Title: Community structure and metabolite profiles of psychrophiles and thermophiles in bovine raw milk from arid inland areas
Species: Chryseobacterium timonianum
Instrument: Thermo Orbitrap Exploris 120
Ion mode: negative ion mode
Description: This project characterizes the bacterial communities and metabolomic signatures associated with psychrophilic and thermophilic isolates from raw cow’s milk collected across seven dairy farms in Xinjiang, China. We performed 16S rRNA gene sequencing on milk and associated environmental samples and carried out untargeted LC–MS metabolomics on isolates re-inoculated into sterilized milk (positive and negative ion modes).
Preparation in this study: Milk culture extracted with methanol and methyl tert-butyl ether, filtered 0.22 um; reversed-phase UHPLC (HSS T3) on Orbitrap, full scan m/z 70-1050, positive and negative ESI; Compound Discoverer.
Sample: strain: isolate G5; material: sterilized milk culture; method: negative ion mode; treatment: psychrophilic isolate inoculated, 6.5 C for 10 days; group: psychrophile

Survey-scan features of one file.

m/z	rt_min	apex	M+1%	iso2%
688.494	6.79	1.5e5	-	-
698.595	6.79	1.5e5	-	-
695.257	6.79	1.4e5	-	-
591.464	6.79	1.3e5	-	-
588.328	6.79	1.0e5	-	-
842.592	6.79	9.7e4	-	-
395.227	6.79	1.6e5	-	-
795.596	6.79	1.3e5	-	-
874.666	6.79	1.3e5	-	-
701.614	6.79	1.1e5	-	-
116.072	6.79	1.1e5	-	-
533.228	6.80	1.6e5	-	-
579.143	6.80	1.5e5	-	-
172.958	6.80	1.5e5	-	-
809.612	6.80	1.3e5	-	-
712.989	6.80	1.3e5	-	-
539.076	6.80	1.2e5	-	-
544.281	6.80	1.1e5	-	-
781.095	6.80	8.4e4	-	-
854.592	6.81	1.8e5	-	-
734.608	6.81	1.7e5	-	-
789.548	6.81	1.7e5	-	-
887.563	6.81	1.5e5	-	-
778.563	6.81	1.4e5	-	-
605.480	6.81	1.4e5	-	-
704.526	6.81	1.3e5	-	-
744.555	6.81	1.1e5	-	-
833.332	6.81	1.1e5	-	-
740.523	6.81	1.1e5	-	-
323.154	6.81	8.6e4	-	-
459.279	6.81	1.8e5	-	-
482.333	6.81	1.5e5	-	-
683.507	6.81	1.3e5	-	-
856.607	6.81	1.3e5	-	-
679.493	6.81	1.2e5	-	-
730.649	6.81	1.0e5	-	-
855.661	6.81	1.0e5	-	-
676.498	6.82	1.6e5	-	-
815.563	6.82	1.3e5	-	-
955.722	6.82	1.2e5	-	-
354.309	6.82	1.1e5	-	-
641.200	6.82	1.0e5	-	-
621.436	6.82	1.0e5	-	-
529.290	6.82	9.7e4	-	-
691.457	6.82	1.7e5	-	-
680.620	6.82	9.7e4	-	-
618.442	6.83	1.7e5	-	-
395.229	6.83	1.2e5	-	-
835.533	6.83	1.7e5	-	-
446.224	6.83	1.7e5	-	-
803.565	6.83	1.7e5	-	-
393.232	6.83	1.6e5	-	-
711.981	6.83	9.4e4	-	-
277.166	6.84	1.7e5	-	-
922.693	6.84	1.6e5	-	-
691.497	6.84	1.5e5	-	-
670.455	6.84	1.5e5	-	-
467.448	6.84	1.2e5	-	-
682.512	6.84	1.1e5	-	-
731.974	6.84	1.1e5	-	-
717.601	6.84	9.1e4	-	-
826.562	6.84	1.7e5	-	-
705.472	6.84	1.5e5	-	-
410.247	6.84	1.4e5	-	-
112.986	6.84	1.2e5	-	-
906.544	6.84	1.2e5	-	-
269.249	6.84	1.1e5	-	-
813.337	6.84	1.0e5	-	-
585.298	6.84	1.0e5	-	-
449.135	6.84	1.3e5	-	-
662.278	6.84	1.2e5	-	-
728.527	6.85	1.8e5	-	-
707.490	6.85	1.5e5	-	-
396.393	6.85	1.5e5	-	-
796.594	6.85	1.3e5	79	-
833.664	6.85	1.3e5	-	-
736.486	6.85	1.0e5	-	-
531.427	6.85	1.8e5	-	-
765.577	6.85	1.7e5	-	-
582.380	6.85	1.5e5	-	-
726.504	6.85	1.5e5	-	-
391.252	6.85	1.4e5	-	-
686.477	6.85	1.4e5	-	-
597.157	6.85	1.3e5	-	-
552.311	6.85	1.3e5	-	-
778.563	6.85	1.2e5	-	-
720.612	6.85	1.1e5	-	-
359.130	6.85	9.2e4	-	-
786.572	6.86	1.7e5	-	-
405.090	6.86	1.6e5	-	-
595.388	6.86	1.5e5	-	-
776.549	6.86	1.5e5	-	-
738.508	6.86	1.4e5	-	-
701.235	6.86	1.4e5	-	-
649.090	6.86	1.4e5	-	-
487.401	6.86	1.3e5	-	-
533.316	6.86	1.3e5	-	-
533.139	6.86	1.2e5	-	-
311.169	6.86	1.2e5	-	-
958.743	6.86	1.1e5	-	-
639.122	6.86	1.1e5	-	-
169.014	6.86	9.9e4	-	-
140.986	6.86	9.0e4	-	-
734.507	6.86	1.8e5	-	-
294.180	6.86	1.6e5	-	-
903.590	6.86	1.5e5	-	-
603.392	6.86	1.5e5	-	-
549.357	6.86	1.4e5	-	-
931.615	6.86	1.3e5	-	-
694.543	6.86	1.1e5	-	-
735.480	6.87	1.8e5	-	-
715.513	6.87	1.8e5	-	-
349.241	6.87	1.7e5	-	-
762.537	6.87	1.1e5	-	-
730.577	6.87	9.5e4	-	-
477.326	6.87	1.7e5	-	-
760.522	6.87	1.7e5	-	-
689.516	6.87	1.6e5	-	-
356.325	6.87	1.3e5	-	-
719.617	6.87	1.1e5	-	-
132.868	6.87	1.1e5	-	-
716.597	6.88	1.8e5	-	-
703.528	6.88	1.5e5	-	-
763.578	6.88	1.5e5	-	-
354.309	6.88	1.3e5	-	-
789.645	6.88	1.2e5	-	-
955.186	6.88	1.2e5	-	-
870.560	6.88	8.1e4	-	-
823.537	6.89	1.8e5	61	-
458.373	6.89	1.8e5	-	-
256.237	6.89	1.5e5	-	-
381.337	6.89	1.4e5	-	-
745.564	6.89	1.4e5	-	-
662.145	6.89	1.2e5	-	-
930.704	6.89	1.1e5	-	-
347.011	6.89	1.1e5	-	-
980.764	6.89	1.0e5	-	-
579.144	6.89	1.5e5	-	-
474.376	6.89	1.5e5	-	-
225.062	6.90	1.7e5	-	-
533.316	6.90	1.0e5	-	-
862.554	6.91	1.6e5	-	-
784.595	6.91	1.5e5	-	-
725.997	6.91	1.4e5	-	-
374.292	6.91	1.1e5	-	-
508.105	6.91	8.9e4	-	-
698.484	6.91	1.6e5	-	-
553.357	6.91	1.5e5	-	-
529.181	6.91	1.5e5	-	-
891.173	6.91	1.2e5	-	-
705.473	6.91	1.1e5	-	-
377.233	6.91	1.0e5	-	-
778.564	6.92	1.2e5	-	-
371.223	6.92	1.8e5	-	-
470.214	6.92	1.6e5	-	-
591.466	6.92	1.1e5	-	-
856.609	6.93	1.7e5	-	-
508.394	6.93	1.7e5	-	-
605.320	6.93	1.5e5	-	-
686.426	6.93	1.3e5	-	-
381.337	6.93	1.2e5	-	-
449.135	6.93	1.0e5	-	-
447.065	6.93	1.0e5	-	-
740.643	6.93	1.5e5	-	-
439.213	6.93	1.4e5	-	-
912.704	6.93	9.4e4	-	-
487.343	6.94	1.7e5	-	-
903.754	6.94	1.6e5	-	-
930.408	6.94	1.5e5	-	-
439.416	6.94	1.3e5	-	-
932.406	6.94	1.1e5	-	-
936.601	6.94	1.1e5	-	-
529.291	6.94	1.1e5	-	-
648.093	6.94	9.2e4	-	-
406.307	6.94	1.8e5	-	-
520.178	6.94	1.6e5	-	-
796.595	6.94	1.4e5	-	-
730.649	6.94	1.3e5	-	-
284.268	6.94	1.3e5	-	-
861.695	6.94	1.3e5	-	-
537.490	6.94	1.2e5	-	-
746.508	6.94	1.1e5	-	-
671.084	6.94	1.1e5	-	-
773.098	6.94	1.1e5	-	-
698.388	6.94	1.4e5	-	-
827.161	6.94	1.2e5	-	-
313.275	6.95	1.8e5	-	-
712.989	6.95	1.5e5	-	-
622.192	6.95	1.3e5	-	-
583.120	6.95	1.8e5	-	-
311.260	6.95	1.6e5	-	-
814.561	6.95	1.5e5	-	-
657.122	6.95	1.4e5	-	-
587.258	6.95	1.3e5	-	-
325.218	6.95	1.3e5	-	-
368.977	6.95	1.2e5	-	-
763.402	6.95	1.2e5	-	-
888.455	6.95	1.2e5	-	-
669.086	6.95	9.5e4	-	-
455.271	6.95	9.4e4	-	-
